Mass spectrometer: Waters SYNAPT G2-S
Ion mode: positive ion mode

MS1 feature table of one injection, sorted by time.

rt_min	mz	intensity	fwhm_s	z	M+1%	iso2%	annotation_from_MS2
11.56	715.182	2.3e3	15	-	-	-
11.64	586.174	4.4e4	13	1	23	-
11.64	608.155	7.1e3	13	-	-	-
11.64	542.184	6.7e3	13	-	-	-
11.64	646.138	5.3e3	13	-	-	-
11.64	835.236	4.8e3	178	-	-	-
11.70	689.189	2.5e3	13	1	61	-
11.78	688.193	2.6e3	32	-	-	-
11.84	268.263	1.6e3	93	-	-	-
11.92	664.169	3.5e4	12	1	21	12
11.92	298.052	7.6e3	15	-	-	-
11.92	427.094	7.2e3	15	-	-	-
11.92	686.152	2.4e3	12	-	-	-
11.92	566.192	2.2e3	12	-	-	-
11.92	721.503	1.5e3	85	-	-	-
12.17	297.144	1.7e3	213	-	-	-
12.45	613.157	9.4e4	17	1	24	-
12.45	325.112	5.5e4	17	1	14	-
12.45	527.156	4.6e4	20	1	20	5	C18H32NaO16+
12.45	543.130	4.4e4	20	1	20	11
12.45	145.050	1.9e4	17	-	-	-
12.45	163.060	1.2e4	17	-	-	-
12.45	355.072	1.1e4	17	-	-	-
12.45	484.115	1.1e4	12	1	20	-
12.45	651.112	6.0e3	12	-	-	-
12.45	635.138	5.0e3	12	-	-	-
12.45	522.200	4.6e3	17	-	-	-
12.45	127.039	3.9e3	17	-	-	-
12.45	409.083	3.7e3	12	-	-	-
12.45	240.232	3.6e3	266	-	-	-
12.45	538.125	2.4e3	12	-	-	-
12.45	231.043	2.2e3	12	-	-	-
12.45	356.070	2.0e3	61	-	-	-
12.45	194.058	1.4e3	15	-	-	-
12.58	328.695	2.0e3	28	-	-	-
12.92	184.073	1.1e5	17	1	6	-
12.92	262.050	1.1e4	17	1	11	-
12.92	125.000	5.6e3	17	-	-	-
12.92	286.086	5.4e3	17	-	-	-
12.92	222.029	2.2e3	17	-	-	-
13.39	345.077	1.6e3	15	-	-	-
13.45	166.107	1.7e3	169	-	-	-
13.72	705.182	1.3e4	16	1	26	11
13.72	689.208	1.1e4	16	1	20	-
13.72	325.113	1.1e4	16	-	-	-
13.72	263.037	8.8e3	186	-	-	-
13.72	487.164	6.4e3	16	-	-	-
13.72	297.022	5.2e3	198	-	-	-
13.72	667.227	4.4e3	16	1	23	-
13.72	649.216	3.9e3	16	-	-	-
13.72	684.252	3.4e3	12	-	-	-
13.72	401.071	2.2e3	153	-	-	-
13.72	145.050	1.8e3	16	-	-	-
13.72	161.024	1.7e3	141	-	-	-
13.72	163.060	1.5e3	12	-	-	-
13.86	283.047	1.6e3	85	-	-	-
14.00	140.967	2.2e3	173	-	-	-
14.13	177.003	2.5e3	169	-	-	-
14.13	172.108	1.5e3	28	-	-	-
14.33	203.150	2.4e4	28	1	10	-
14.33	162.988	2.3e3	213	-	-	-
14.33	116.071	1.8e3	45	-	-	-
14.33	158.129	1.7e3	33	-	-	-
14.33	399.034	1.5e3	96	-	-	-
14.39	156.962	7.1e3	226	-	-	-
14.47	138.951	2.1e3	223	-	-	-
14.60	246.181	5.0e4	28	1	11	1
14.60	170.978	3.2e3	181	-	-	-
14.60	100.076	1.7e3	41	-	-	-
14.66	118.086	3.1e3	288	-	-	-
14.66	266.159	2.3e3	23	-	-	-
14.74	180.998	2.5e3	198	-	-	-
14.80	605.306	3.5e3	20	2	71	-
14.94	205.035	4.2e3	213	-	-	-
14.94	239.001	2.2e3	186	-	-	-
14.94	198.973	2.0e3	166	-	-	-
14.94	184.074	1.4e3	20	-	-	-
14.99	417.045	3.3e3	129	-	-	-
15.07	180.999	2.1e3	28	-	-	-
15.13	357.249	2.6e3	48	1	23	-
15.13	150.113	1.9e3	319	-	-	-
15.13	374.999	1.8e3	189	-	-	-
15.21	721.510	1.7e3	32	-	-	-
15.21	189.135	1.7e3	28	-	-	-
15.21	799.243	1.4e3	20	-	-	-
15.27	359.025	2.4e3	169	-	-	-
15.33	832.238	5.7e4	32	1	82	67
15.33	281.049	1.7e4	270	-	-	-
15.47	283.047	2.0e3	105	1	18	-
15.55	282.050	3.7e3	110	-	-	-
15.55	417.034	2.4e3	110	1	23	-
15.68	789.632	2.3e3	28	1	31	-
15.68	806.719	1.5e3	24	1	55	-
15.68	780.704	1.5e3	28	1	59	-
15.68	846.750	1.4e3	25	1	83	-
15.74	815.647	3.1e3	24	1	45	-
15.74	794.718	2.8e3	20	1	55	-
15.74	841.664	2.7e3	15	1	63	-
15.74	803.647	2.5e3	25	1	58	19
15.74	768.706	1.6e3	28	1	50	-
